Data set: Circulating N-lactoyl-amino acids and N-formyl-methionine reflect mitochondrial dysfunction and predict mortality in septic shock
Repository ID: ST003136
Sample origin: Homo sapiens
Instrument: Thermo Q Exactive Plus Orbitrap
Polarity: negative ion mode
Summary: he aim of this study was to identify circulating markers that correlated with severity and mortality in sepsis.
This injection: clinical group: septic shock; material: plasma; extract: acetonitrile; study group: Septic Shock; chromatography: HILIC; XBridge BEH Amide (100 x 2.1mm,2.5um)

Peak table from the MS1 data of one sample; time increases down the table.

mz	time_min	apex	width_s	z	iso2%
136.892	1.63	2.6e5	7	-	-
314.097	1.63	2.3e5	5	-	-
208.976	1.63	1.5e5	8	-	-
237.077	1.63	1.3e5	12	-	-
135.895	1.63	1.0e5	6	-	-
201.113	1.63	9.0e4	9	-	-
499.294	1.63	7.5e4	5	-	-
158.871	1.63	5.8e4	7	-	-
263.129	1.65	6.2e5	6	1	-
211.059	1.65	2.2e5	15	-	-
423.239	1.65	1.7e5	8	-	-
85.030	1.65	1.5e5	24	-	-
439.374	1.65	1.2e5	5	-	-
134.061	1.65	6.2e4	7	-	-
329.234	1.65	5.3e4	7	-	-
374.219	1.65	5.0e4	6	-	-
223.798	1.65	4.9e4	18	-	-
424.199	1.65	3.6e4	6	-	-
139.076	1.65	3.6e4	21	-	-
157.051	1.67	7.5e5	19	-	-
177.041	1.67	6.1e5	11	1	-
283.109	1.67	3.9e5	18	1	-
336.160	1.67	3.3e5	6	2	-
423.099	1.67	1.7e5	9	-	-
111.009	1.67	1.4e5	21	-	-
266.086	1.67	1.1e5	4	-	-
819.553	1.67	9.5e4	11	-	-
178.051	1.67	9.4e4	6	-	-
628.362	1.67	7.4e4	5	-	-
821.568	1.67	6.5e4	12	-	-
464.315	1.67	5.7e4	5	-	-
200.093	1.67	5.1e4	7	-	-
163.025	1.67	4.6e4	7	-	-
602.347	1.69	1.0e6	6	1	-
626.347	1.69	4.8e5	6	1	-
565.363	1.69	4.1e5	5	-	-
129.051	1.69	3.8e5	15	-	-
213.086	1.69	2.3e5	5	-	-
458.003	1.69	2.0e5	5	-	-
460.000	1.69	1.9e5	12	-	-
604.361	1.69	1.8e5	5	-	-
299.639	1.69	1.3e5	4	-	-
585.353	1.69	1.3e5	5	-	-
600.286	1.69	1.1e5	5	-	-
197.082	1.69	6.0e4	17	-	-
563.347	1.71	7.3e5	5	1	-
561.331	1.71	5.3e5	6	1	-
583.337	1.71	2.5e5	5	1	66
568.362	1.71	1.8e5	5	-	-
526.295	1.71	1.6e5	5	-	-
510.253	1.71	1.4e5	5	-	-
436.284	1.71	1.4e5	4	-	-
129.104	1.71	1.1e5	11	-	-
506.324	1.71	1.0e5	5	-	-
377.093	1.71	3.7e4	10	-	-
480.310	1.73	6.6e5	6	1	-
557.321	1.73	5.5e5	6	1	-
449.255	1.73	3.0e5	5	-	-
556.326	1.73	2.5e5	6	-	-
581.321	1.73	2.3e5	5	-	-
540.331	1.73	1.2e5	6	-	-
624.388	1.73	1.0e5	5	-	-
150.921	1.73	3.8e4	5	-	-
110.976	1.75	2.4e5	12	-	-
161.914	1.75	1.9e5	11	-	-
512.269	1.75	1.7e5	7	-	-
552.331	1.75	1.4e5	7	1	-
256.629	1.75	7.2e4	6	-	-
341.170	1.75	5.4e4	5	-	-
221.801	1.75	4.0e4	16	-	-
478.294	1.77	9.3e5	7	1	-
243.899	1.77	1.5e5	7	-	-
231.078	1.77	9.7e4	13	-	-
162.940	1.77	7.4e4	8	-	-
245.895	1.77	7.0e4	5	-	-
169.018	1.79	9.2e4	12	-	-
92.026	1.79	5.7e4	13	-	-
214.033	1.79	5.4e4	12	-	-
476.279	1.81	8.8e5	7	1	-
179.058	1.81	6.4e5	12	1	-
394.056	1.81	3.6e5	10	1	-
191.056	1.81	2.1e5	11	-	-
166.015	1.81	1.1e5	17	-	-
847.582	1.81	4.3e4	10	-	-
211.088	1.81	4.1e4	7	-	-
266.607	1.81	3.7e4	10	-	-
281.101	1.81	3.6e4	6	-	-
871.690	1.81	3.6e4	16	-	-
153.019	1.83	6.5e5	13	1	-
129.031	1.83	3.6e5	8	-	-
452.279	1.83	3.1e5	6	1	-
268.998	1.83	1.9e5	13	-	-
152.012	1.83	1.7e5	10	-	-
885.550	1.83	1.1e5	7	-	-
498.290	1.83	1.1e5	10	-	-
223.065	1.83	9.4e4	7	-	-
101.981	1.83	6.4e4	7	-	-
158.054	1.83	6.0e4	11	-	-
216.078	1.83	5.5e4	12	-	-
240.036	1.83	4.8e4	8	-	-
109.029	1.83	4.6e4	17	-	-
747.566	1.83	4.3e4	10	-	-
117.030	1.85	5.2e5	10	-	-
239.093	1.85	3.9e5	16	1	-
164.035	1.85	2.4e5	13	-	-
331.061	1.85	2.0e5	11	-	-
243.992	1.85	1.0e5	13	-	-
117.071	1.85	8.7e4	10	-	-
185.082	1.85	8.0e4	17	-	-
397.208	1.85	6.6e4	10	-	-
211.098	1.85	5.7e4	16	-	-
281.977	1.85	5.6e4	13	-	-
228.034	1.85	5.6e4	14	-	-
169.048	1.85	4.3e4	5	-	-
284.112	1.85	4.2e4	13	-	-
446.088	1.85	4.0e4	5	-	-
168.030	1.85	3.6e4	18	-	-
376.098	1.85	3.6e4	10	-	-
468.188	1.87	9.1e5	8	1	-
471.198	1.87	4.2e5	8	1	-
130.066	1.87	3.1e5	16	-	-
438.138	1.87	1.9e5	8	1	-
133.992	1.87	1.8e5	11	-	-
329.650	1.87	6.9e4	18	-	-
115.036	1.87	6.7e4	6	-	-
162.020	1.87	5.8e4	14	-	-
213.017	1.87	5.2e4	10	-	-
367.037	1.87	4.2e4	8	-	-
256.078	1.87	3.8e4	12	-	-
200.057	1.87	3.6e4	7	-	-
102.020	1.87	3.6e4	21	-	-
113.097	1.89	4.8e5	10	1	-
243.056	1.89	4.7e5	12	1	6
211.030	1.89	2.2e5	13	-	-
156.024	1.89	1.9e5	12	-	-
133.051	1.89	1.3e5	10	-	-
249.113	1.89	1.0e5	17	-	-
108.020	1.89	1.0e5	13	-	-
199.018	1.89	9.1e4	11	-	-
685.229	1.89	8.7e4	10	1	-
213.045	1.89	7.2e4	12	-	-
601.251	1.89	7.0e4	7	-	-
299.639	1.89	6.5e4	18	-	-
439.375	1.89	5.7e4	6	-	-
283.975	1.89	4.9e4	13	-	-
171.056	1.91	1.6e5	29	-	-
208.062	1.91	9.3e4	15	-	-
149.061	1.91	9.0e4	19	-	-
212.037	1.91	7.7e4	13	-	-
211.084	1.91	7.7e4	12	-	-
509.170	1.91	7.3e4	11	-	-
78.706	1.91	6.7e4	10	-	-
531.209	1.91	5.2e4	8	-	-
164.986	1.91	5.2e4	11	-	-
197.118	1.91	5.1e4	17	-	-
172.088	1.91	4.6e4	16	-	-
96.960	1.91	3.7e4	11	-	-
184.019	1.91	3.6e4	6	-	-
171.103	1.93	3.3e5	25	1	-
453.086	1.93	2.3e5	13	-	-
222.992	1.93	1.5e5	13	-	-
183.066	1.93	1.3e5	17	-	-
127.076	1.93	1.2e5	21	-	-
168.981	1.93	7.6e4	12	-	-
121.040	1.93	5.2e4	17	-	-
123.056	1.93	5.1e4	50	-	-
94.995	1.93	4.7e4	11	-	-
188.072	1.95	3.1e5	18	1	-
92.035	1.95	2.5e5	48	-	-
160.040	1.95	1.6e5	11	-	-
197.043	1.95	9.8e4	14	-	-
125.900	1.95	9.6e4	7	-	-
271.094	1.95	4.3e4	6	-	-
146.082	1.95	3.7e4	10	-	-
83.037	1.95	3.6e4	8	-	-
221.067	1.97	2.4e5	13	-	-
437.143	1.97	2.4e5	12	-	-
227.129	1.97	2.1e5	14	1	-
172.958	1.97	9.4e4	18	-	-
411.120	1.97	8.1e4	11	-	-
354.146	1.97	5.2e4	8	-	-
491.191	1.97	5.0e4	12	-	-
298.075	1.97	4.9e4	21	-	-
193.051	1.97	4.5e4	12	-	-
78.595	1.99	3.0e5	10	-	-
729.311	1.99	1.2e5	11	1	-
78.706	1.99	1.1e5	7	-	-
375.143	1.99	8.4e4	14	-	-
78.594	1.99	6.6e4	12	-	-
200.129	1.99	5.6e4	25	-	-
515.214	1.99	5.1e4	10	-	-
222.023	1.99	4.6e4	14	-	-
353.119	1.99	4.3e4	8	-	-
469.208	1.99	4.2e4	10	-	-
96.970	1.99	3.8e4	12	-	-
236.971	1.99	3.7e4	24	-	-
190.051	1.99	3.6e4	22	-	-
242.176	2.01	8.4e5	19	1	-
80.917	2.01	5.3e5	4	-	-
78.919	2.01	4.4e5	4	-	-
179.035	2.01	2.6e5	19	-	-
161.046	2.01	2.3e5	13	-	-
435.163	2.01	2.2e5	15	-	-
221.585	2.01	1.7e5	20	-	-
88.292	2.01	1.5e5	31	-	-
167.071	2.01	9.3e4	18	-	-
454.089	2.01	8.3e4	12	-	-
136.991	2.01	8.0e4	13	-	-
253.072	2.01	5.6e4	11	-	-
143.035	2.01	5.2e4	12	-	-
187.098	2.01	5.0e4	17	-	-
252.070	2.01	4.9e4	24	-	-
453.117	2.01	4.4e4	11	-	-
189.041	2.01	4.3e4	11	-	-
85.005	2.03	8.7e5	21	-	-
438.177	2.03	2.0e5	17	1	-
125.036	2.03	1.9e5	12	-	-
147.045	2.03	1.4e5	18	-	-
163.051	2.03	1.3e5	11	-	-
353.126	2.03	8.8e4	30	-	-
391.286	2.03	8.7e4	19	-	-
119.050	2.03	7.3e4	19	-	-
145.041	2.03	6.6e4	26	-	-
137.036	2.03	5.9e4	21	-	-
186.077	2.03	5.9e4	23	-	-
369.149	2.03	4.9e4	10	-	-
370.136	2.03	4.7e4	20	-	-
209.014	2.03	4.7e4	40	-	-
132.997	2.03	4.5e4	9	-	-
176.984	2.03	3.7e4	8	-	-
122.033	2.05	8.8e5	4	-	-
353.139	2.05	5.0e5	31	-	-
451.138	2.05	5.3e4	26	-	-
519.224	2.05	4.3e4	11	-	-
187.061	2.05	3.7e4	12	-	-
220.098	2.05	3.6e4	11	-	-
352.934	2.07	7.3e4	24	-	-
647.428	2.07	5.4e4	30	-	-
139.040	2.07	4.9e4	8	-	-
473.041	2.07	4.5e4	13	-	-
210.104	2.07	4.4e4	11	-	-
242.970	2.07	4.3e4	6	-	-
458.071	2.07	4.2e4	14	-	-
151.040	2.09	4.1e5	20	1	-
127.040	2.09	3.6e5	15	-	-
213.086	2.09	1.9e5	14	2	-
220.767	2.09	1.8e5	16	-	-
352.944	2.09	8.8e4	12	-	-
226.761	2.09	8.6e4	16	-	-
447.206	2.09	7.3e4	22	-	-
336.662	2.09	6.2e4	24	-	-
436.168	2.09	5.6e4	17	-	-
241.040	2.09	5.0e4	44	-	-
122.025	2.09	4.7e4	34	-	-
183.139	2.09	4.2e4	7	-	-
585.331	2.09	3.8e4	14	-	-
115.004	2.11	4.7e5	13	-	-
169.850	2.11	3.5e5	19	-	-
303.681	2.11	3.2e5	13	-	-
167.852	2.11	2.8e5	19	-	-
181.842	2.11	2.6e5	15	-	-
114.936	2.11	2.2e5	16	-	-
455.069	2.11	1.9e5	16	1	-
189.004	2.11	1.7e5	12	-	-
353.132	2.11	1.6e5	30	-	-
435.054	2.11	1.5e5	13	-	-
158.845	2.11	1.1e5	11	-	-
207.066	2.11	1.1e5	21	-	-
339.002	2.11	9.7e4	11	-	-
600.269	2.11	8.3e4	13	-	-
299.685	2.11	7.2e4	11	-	-
317.099	2.11	7.1e4	12	-	-
108.773	2.11	5.4e4	13	-	-
435.389	2.11	4.5e4	7	-	-
270.928	2.11	4.5e4	9	-	-
356.808	2.11	3.9e4	16	-	-
182.825	2.13	7.1e5	12	-	-
222.765	2.13	4.2e5	16	-	-
180.827	2.13	3.4e5	12	-	-
184.823	2.13	3.2e5	12	-	-
301.683	2.13	2.7e5	13	-	-
179.844	2.13	2.4e5	15	-	-
435.117	2.13	1.7e5	11	-	-
71.014	2.13	1.5e5	24	-	-
198.799	2.13	1.4e5	8	-	-
176.850	2.13	1.3e5	13	-	-
248.768	2.13	1.3e5	14	-	-
337.004	2.13	1.3e5	11	-	-
353.383	2.13	1.1e5	11	-	-
77.040	2.13	1.0e5	15	-	-
250.766	2.13	9.9e4	12	-	-
121.024	2.13	8.2e4	14	-	-
121.074	2.13	7.6e4	8	-	-
246.770	2.13	6.9e4	12	-	-
156.001	2.13	6.0e4	23	-	-
108.274	2.13	5.2e4	14	-	-
433.388	2.13	5.1e4	7	-	-
245.764	2.13	4.7e4	8	-	-
121.014	2.13	4.7e4	12	-	-
78.943	2.13	4.5e4	5	-	-
290.119	2.13	4.3e4	7	-	-
305.187	2.14	3.6e5	20	-	-
353.179	2.14	3.4e5	30	-	-
574.252	2.14	2.1e5	13	1	80
178.131	2.14	1.9e5	31	-	-
305.680	2.14	1.6e5	13	-	-
162.841	2.14	9.9e4	8	-	-
602.265	2.14	8.6e4	14	-	-
257.078	2.14	7.8e4	12	-	-
205.901	2.14	7.8e4	9	-	-
373.607	2.14	7.6e4	11	-	-
200.797	2.14	7.3e4	8	-	-
207.051	2.14	6.5e4	19	-	-
177.870	2.14	5.9e4	8	-	-
122.037	2.14	5.4e4	13	-	-
511.257	2.14	5.3e4	28	-	-
353.258	2.14	5.2e4	8	-	-
241.768	2.14	5.0e4	7	-	-
132.020	2.14	4.2e4	58	-	-
130.041	2.14	3.8e4	23	-	-
437.090	2.16	8.5e5	15	1	-
93.035	2.16	6.1e5	6	-	-
72.993	2.16	5.8e5	15	-	-
224.763	2.16	3.5e5	16	-	-
160.843	2.16	2.2e5	11	-	-
357.102	2.16	1.8e5	20	-	-
203.033	2.16	1.5e5	18	-	-
171.848	2.16	1.3e5	19	-	-
626.347	2.16	1.2e5	24	1	-
196.801	2.16	8.9e4	7	-	-
243.766	2.16	8.9e4	9	-	-
114.986	2.16	8.9e4	14	-	-
598.252	2.16	8.2e4	13	-	-
600.248	2.16	8.1e4	8	-	-
160.106	2.16	7.9e4	30	-	-
375.606	2.16	7.6e4	13	-	-
433.127	2.16	6.7e4	15	-	-
268.930	2.16	4.6e4	8	-	-
716.318	2.16	3.7e4	14	-	-
100.004	2.18	3.6e5	18	-	-
232.975	2.18	2.7e5	11	-	-
230.978	2.18	2.7e5	11	-	-
262.070	2.18	2.7e5	34	2	-
151.059	2.18	1.7e5	5	-	-
336.160	2.18	1.7e5	13	-	-
136.040	2.18	1.2e5	16	-	-
300.200	2.18	4.0e4	25	-	-
107.051	2.20	9.8e5	6	-	-
111.020	2.20	3.7e5	6	-	-
356.169	2.20	2.3e5	30	-	-
353.197	2.20	1.1e5	30	-	-
306.191	2.20	8.1e4	20	-	-
343.086	2.20	7.3e4	20	-	-
218.046	2.20	7.3e4	24	-	-
377.603	2.20	6.5e4	12	-	-
121.037	2.20	5.0e4	13	-	-
604.282	2.20	4.8e4	12	-	-
84.029	2.20	4.4e4	14	-	-
118.005	2.20	3.6e4	17	-	-
454.172	2.22	2.2e5	20	-	-
457.067	2.22	1.9e5	18	-	-
273.088	2.22	1.4e5	11	-	-
195.042	2.22	1.3e5	6	-	-
295.954	2.22	6.9e4	11	-	-
255.620	2.22	6.9e4	15	-	-
288.611	2.22	5.2e4	12	-	-
168.030	2.22	3.8e4	15	-	-
582.379	2.24	5.6e5	26	1	-
602.347	2.24	2.3e5	26	1	-
353.190	2.24	1.7e5	31	-	-
433.062	2.24	9.4e4	6	-	-
297.952	2.24	5.9e4	8	-	-
132.067	2.24	4.8e4	5	-	-
233.155	2.24	4.6e4	49	-	-
169.051	2.24	4.5e4	19	-	-
210.008	2.24	3.5e4	8	-	-
580.363	2.26	9.7e5	27	1	-
111.020	2.26	4.3e5	6	-	-
135.045	2.26	3.0e5	16	-	-
563.347	2.26	1.7e5	25	1	-
510.253	2.26	1.6e5	31	-	-
197.057	2.26	1.1e5	12	-	-
101.027	2.26	7.4e4	7	-	-
113.061	2.26	6.9e4	18	-	-
436.167	2.26	5.0e4	7	-	-
236.971	2.26	4.9e4	21	-	-
106.047	2.26	3.7e4	11	-	-
449.082	2.28	6.7e5	12	1	91
449.255	2.28	1.7e5	27	1	-
194.138	2.28	1.5e5	7	-	-
113.036	2.28	1.2e5	14	-	-
353.387	2.28	1.1e5	9	-	-
319.005	2.28	1.1e5	7	-	-
106.044	2.28	8.8e4	15	-	-
321.003	2.28	8.8e4	7	-	-
689.379	2.28	7.7e4	13	-	-
715.315	2.28	7.0e4	22	-	-
228.073	2.28	6.7e4	31	-	-
568.362	2.28	6.4e4	21	-	-
874.508	2.28	6.1e4	11	-	-
